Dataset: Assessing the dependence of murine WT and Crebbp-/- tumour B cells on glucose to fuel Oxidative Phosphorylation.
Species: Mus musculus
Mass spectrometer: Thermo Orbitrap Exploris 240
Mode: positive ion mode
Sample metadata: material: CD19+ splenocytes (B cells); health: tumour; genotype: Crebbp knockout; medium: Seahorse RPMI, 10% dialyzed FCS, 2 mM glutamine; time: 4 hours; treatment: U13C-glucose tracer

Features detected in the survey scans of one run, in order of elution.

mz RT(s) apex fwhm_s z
244.093 327 3.5e5 12 1
112.051 327 1.4e5 11 -
291.069 327 6.0e4 54 -
212.033 327 5.5e4 50 -
455.181 328 2.1e5 11 -
191.111 328 5.6e4 94 -
120.066 328 1.1e5 53 -
194.118 329 1.0e6 5 -
315.159 329 8.0e5 197 -
186.124 329 4.8e5 8 -
194.085 330 1.1e6 13 -
95.061 330 1.0e6 7 -
204.123 330 5.2e5 4 -
382.201 330 5.2e5 195 -
486.281 330 2.0e5 188 -
261.144 330 9.8e4 17 -
256.059 330 6.4e4 63 -
175.071 331 7.8e4 18 -
129.102 333 1.5e5 13 -
166.975 333 6.1e4 22 -
190.107 334 4.6e5 9 -
197.053 334 6.4e4 14 -
104.073 334 5.6e4 6 -
85.076 336 1.0e6 4 -
103.087 336 9.2e5 4 -
98.071 336 4.3e5 4 -
124.087 336 2.0e5 10 -
101.071 336 2.0e5 5 -
316.162 336 1.0e5 62 -
122.071 336 8.6e4 10 -
193.118 336 6.5e4 7 -
128.071 336 5.4e4 76 -
95.061 337 1.1e6 10 -
80.131 337 1.1e6 6 -
204.123 337 7.7e5 4 -
212.088 337 3.5e5 15 -
166.107 337 9.9e4 11 -
277.199 337 5.9e4 52 -
405.173 338 6.9e4 35 -
127.050 339 9.8e5 16 1
